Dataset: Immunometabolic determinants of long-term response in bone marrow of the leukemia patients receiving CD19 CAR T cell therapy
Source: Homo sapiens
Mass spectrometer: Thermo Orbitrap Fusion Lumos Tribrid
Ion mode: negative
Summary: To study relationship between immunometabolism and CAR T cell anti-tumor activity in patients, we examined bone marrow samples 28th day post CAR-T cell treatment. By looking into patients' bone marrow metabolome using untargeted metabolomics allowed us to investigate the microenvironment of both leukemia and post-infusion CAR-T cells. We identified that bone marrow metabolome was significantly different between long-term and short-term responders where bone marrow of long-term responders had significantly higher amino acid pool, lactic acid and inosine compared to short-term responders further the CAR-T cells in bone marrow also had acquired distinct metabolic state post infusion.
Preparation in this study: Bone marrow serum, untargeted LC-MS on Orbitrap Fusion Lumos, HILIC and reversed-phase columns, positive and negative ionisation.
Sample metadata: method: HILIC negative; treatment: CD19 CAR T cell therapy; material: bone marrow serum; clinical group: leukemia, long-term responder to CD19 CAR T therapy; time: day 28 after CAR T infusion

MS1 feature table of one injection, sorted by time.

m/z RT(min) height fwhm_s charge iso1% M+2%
254.961 8.10 2.8e5 7 - - -
314.928 8.10 1.9e5 6 1 19 -
358.892 8.11 7.9e4 6 - - -
255.096 8.12 1.2e5 4 - - -
351.111 8.13 1.2e5 4 2 37 -
446.064 8.13 1.1e5 4 - - -
173.093 8.14 7.7e5 4 1 8 -
230.065 8.14 2.4e5 9 1 9 -
364.060 8.14 2.1e5 11 1 12 -
214.033 8.14 9.6e4 9 1 20 -
282.057 8.15 3.3e5 9 1 9 -
314.134 8.15 1.8e5 3 1 13 -
178.007 8.15 8.6e4 10 - - -
203.029 8.16 6.8e5 7 1 5 -
341.094 8.16 4.1e5 4 1 9 -
400.132 8.16 3.1e5 3 - - -
176.010 8.16 2.6e5 10 - - -
423.098 8.16 1.6e5 4 1 13 -
482.135 8.16 1.4e5 3 - - -
257.087 8.17 4.1e5 3 1 8 -
287.010 8.17 2.3e5 4 - - -
369.994 8.17 2.1e5 5 1 18 12
351.983 8.17 1.4e5 5 1 20 13
198.050 8.17 9.4e4 3 - - -
398.127 8.17 9.4e4 3 - - -
119.054 8.18 6.2e5 5 1 12 -
267.110 8.18 4.8e5 3 1 13 -
298.114 8.18 2.1e5 5 - - -
334.063 8.18 2.0e5 5 1 13 -
256.086 8.18 1.2e5 5 - - -
116.047 8.18 9.7e4 3 - - -
196.028 8.18 8.8e4 5 - - -
316.053 8.18 8.5e4 5 - - -
409.132 8.18 1.6e5 3 - - -
432.098 8.18 9.3e4 4 - - -
266.087 8.18 7.3e4 3 - - -
268.091 8.19 7.3e5 3 1 8 -
350.095 8.19 1.9e5 3 1 14 -
277.092 8.19 1.7e5 3 - - -
418.132 8.19 8.6e4 2 - - -
209.054 8.20 6.2e5 4 1 7 -
118.055 8.20 2.6e5 5 - - -
291.058 8.20 1.6e5 4 - - -
373.061 8.20 9.1e4 4 - - -
359.095 8.20 7.9e4 3 - - -
165.019 8.22 4.5e5 7 1 10 -
121.029 8.22 2.4e5 55 - - -
311.666 8.23 1.4e5 6 - - -
132.067 8.24 1.2e5 3 - - -
123.902 8.24 7.1e4 87 - - -
314.928 8.25 1.4e5 5 - - -
98.972 8.25 8.5e4 22 - - -
336.964 8.25 7.3e4 4 - - -
341.109 8.26 2.5e5 4 1 12 -
276.943 8.26 1.3e5 4 - - -
377.086 8.26 9.9e4 4 - - -
336.910 8.26 7.8e4 4 - - -
245.043 8.27 2.2e5 3 - - -
215.065 8.28 1.9e5 4 - - -
239.077 8.28 1.4e5 3 - - -
278.001 8.28 9.3e4 13 - - -
196.994 8.29 8.6e5 13 - - -
191.056 8.29 6.8e5 10 1 6 -
215.033 8.29 3.7e5 8 1 8 29
235.954 8.29 1.1e5 12 - - -
297.153 8.29 8.0e4 16 - - -
163.025 8.29 8.0e4 12 - - -
197.994 8.29 7.5e4 13 - - -
156.028 8.30 1.2e6 4 1 4 -
154.947 8.30 8.1e5 12 - - -
121.044 8.30 7.1e5 4 1 4 -
116.929 8.30 5.2e5 30 - - -
182.032 8.30 4.2e5 13 1 5 -
320.034 8.30 3.7e5 4 1 7 -
173.957 8.30 3.2e5 12 1 16 -
303.005 8.30 2.8e5 3 - - -
174.954 8.30 2.7e5 13 - - -
387.026 8.30 2.7e5 13 1 12 -
402.037 8.30 2.6e5 4 1 9 -
311.169 8.30 2.2e5 32 - - -
247.990 8.30 2.1e5 3 - - -
293.114 8.30 1.8e5 3 - - -
238.031 8.30 1.7e5 4 - - -
315.096 8.30 1.2e5 3 - - -
116.972 8.30 1.2e5 14 - - -
242.984 8.30 1.2e5 3 - - -
166.984 8.30 1.1e5 12 - - -
445.108 8.30 9.0e4 3 - - -
484.041 8.30 9.0e4 4 - - -
339.200 8.30 8.0e4 32 1 27 -
77.055 8.30 7.1e4 4 - - -
145.014 8.31 1.1e6 3 1 6 -
208.935 8.31 8.1e5 12 - - -
101.024 8.31 7.2e5 5 - - -
362.102 8.31 4.5e5 3 2 39 -
305.023 8.31 4.4e5 14 - - -
250.982 8.31 3.5e5 13 - - -
210.931 8.31 3.4e5 12 - - -
232.979 8.31 3.2e5 11 - - -
256.991 8.31 2.9e5 3 - - -
